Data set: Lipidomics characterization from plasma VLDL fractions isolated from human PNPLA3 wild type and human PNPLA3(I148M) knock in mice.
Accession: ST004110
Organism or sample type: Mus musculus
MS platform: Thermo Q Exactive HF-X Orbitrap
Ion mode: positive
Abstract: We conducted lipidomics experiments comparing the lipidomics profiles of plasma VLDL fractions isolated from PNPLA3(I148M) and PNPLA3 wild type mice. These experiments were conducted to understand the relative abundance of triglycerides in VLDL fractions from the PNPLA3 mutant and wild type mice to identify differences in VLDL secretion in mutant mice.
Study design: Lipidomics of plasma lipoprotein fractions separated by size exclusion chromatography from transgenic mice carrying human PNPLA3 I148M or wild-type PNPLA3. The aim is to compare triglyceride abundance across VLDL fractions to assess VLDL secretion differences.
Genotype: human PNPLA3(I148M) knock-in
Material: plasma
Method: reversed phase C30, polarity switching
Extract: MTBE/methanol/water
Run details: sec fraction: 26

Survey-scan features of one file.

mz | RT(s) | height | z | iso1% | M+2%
299.110 | 855 | 2.9e5 | - | - | -
477.478 | 855 | 2.8e5 | - | - | -
237.096 | 855 | 2.3e5 | - | - | -
747.664 | 855 | 2.2e5 | - | - | -
214.130 | 855 | 2.1e5 | - | - | -
275.124 | 855 | 2.0e5 | - | - | -
707.492 | 855 | 1.9e5 | - | - | -
341.266 | 855 | 1.7e5 | - | - | -
279.181 | 855 | 1.6e5 | - | - | -
329.193 | 855 | 1.6e5 | - | - | -
537.395 | 855 | 1.6e5 | - | - | -
240.145 | 855 | 1.6e5 | - | - | -
225.065 | 855 | 1.6e5 | - | - | -
665.601 | 855 | 1.6e5 | - | - | -
266.147 | 855 | 1.6e5 | - | - | -
409.312 | 855 | 1.5e5 | - | - | -
809.588 | 856 | 7.3e5 | - | - | -
702.540 | 856 | 5.5e5 | 1 | 39 | -
634.541 | 856 | 4.9e5 | 1 | 33 | -
562.520 | 856 | 4.1e5 | - | - | -
785.688 | 856 | 3.4e5 | - | - | -
747.524 | 856 | 2.8e5 | - | - | -
714.660 | 856 | 2.5e5 | - | - | -
751.632 | 856 | 2.3e5 | - | - | -
241.166 | 856 | 2.2e5 | - | - | -
207.124 | 856 | 2.1e5 | - | - | -
374.303 | 856 | 2.1e5 | - | - | -
295.188 | 856 | 2.0e5 | - | - | -
237.134 | 856 | 1.9e5 | - | - | -
268.140 | 856 | 1.9e5 | - | - | -
717.614 | 856 | 1.9e5 | - | - | -
265.202 | 856 | 1.8e5 | - | - | -
679.634 | 856 | 1.8e5 | - | - | -
252.145 | 856 | 1.5e5 | - | - | -
791.690 | 857 | 3.0e5 | - | - | -
858.598 | 857 | 2.9e5 | - | - | -
814.536 | 857 | 2.4e5 | - | - | -
423.345 | 857 | 1.8e5 | - | - | -
301.162 | 857 | 1.7e5 | - | - | -
266.173 | 857 | 1.6e5 | - | - | -
325.198 | 858 | 1.8e5 | - | - | -
796.584 | 858 | 3.8e5 | 2 | 103 | -
810.741 | 858 | 3.7e5 | - | - | -
532.439 | 858 | 2.1e5 | - | - | -
854.639 | 859 | 5.1e5 | - | - | -
901.574 | 859 | 3.7e5 | - | - | -
808.078 | 859 | 3.6e5 | - | - | -
688.522 | 859 | 3.6e5 | - | - | -
968.558 | 859 | 3.1e5 | 1 | 81 | -
948.642 | 859 | 2.6e5 | - | - | -
482.807 | 859 | 2.4e5 | - | - | -
327.178 | 859 | 1.9e5 | - | - | -
248.045 | 859 | 1.9e5 | - | - | -
512.301 | 859 | 1.5e5 | - | - | -
848.557 | 860 | 4.9e5 | 1 | 72 | -
829.573 | 860 | 4.7e5 | 2 | 87 | -
894.553 | 860 | 3.4e5 | 1 | 73 | -
203.153 | 860 | 3.1e5 | - | - | -
716.554 | 860 | 2.1e5 | - | - | -
343.154 | 860 | 1.8e5 | - | - | -
453.398 | 860 | 1.6e5 | - | - | -
224.929 | 861 | 3.3e5 | - | - | -
811.039 | 861 | 3.3e5 | - | - | -
211.093 | 861 | 2.7e5 | - | - | -
483.308 | 861 | 2.4e5 | - | - | -
214.050 | 861 | 2.3e5 | - | - | -
750.543 | 861 | 1.8e5 | - | - | -
311.182 | 861 | 1.7e5 | - | - | -
424.777 | 862 | 7.6e5 | 2 | 53 | -
900.571 | 862 | 4.3e5 | - | - | -
906.608 | 862 | 4.2e5 | - | - | -
537.536 | 862 | 4.1e5 | - | - | -
855.642 | 862 | 2.8e5 | - | - | -
830.576 | 862 | 2.6e5 | - | - | -
859.603 | 862 | 2.1e5 | - | - | -
231.159 | 862 | 1.8e5 | - | - | -
770.606 | 863 | 4.8e5 | 1 | 42 | -
820.622 | 863 | 2.5e5 | - | - | -
420.332 | 863 | 2.2e5 | - | - | -
452.358 | 863 | 2.2e5 | - | - | -
996.714 | 863 | 2.1e5 | - | - | -
680.579 | 863 | 2.0e5 | - | - | -
839.626 | 863 | 2.0e5 | - | - | -
226.012 | 863 | 1.9e5 | - | - | -
257.161 | 863 | 1.6e5 | - | - | -
497.424 | 863 | 1.5e5 | - | - | -
415.211 | 863 | 1.5e5 | - | - | -
559.518 | 864 | 2.3e5 | - | - | -
244.166 | 864 | 2.0e5 | - | - | -
248.135 | 864 | 1.8e5 | - | - | -
261.066 | 865 | 4.6e5 | - | - | -
242.035 | 865 | 2.7e5 | - | - | -
203.139 | 865 | 2.4e5 | - | - | -
538.539 | 865 | 2.1e5 | - | - | -
406.329 | 865 | 1.8e5 | - | - | -
409.255 | 865 | 1.6e5 | - | - | -
718.538 | 865 | 4.1e5 | 1 | 45 | -
295.188 | 865 | 1.7e5 | - | - | -
212.159 | 865 | 1.6e5 | - | - | -
859.763 | 866 | 2.1e5 | - | - | -
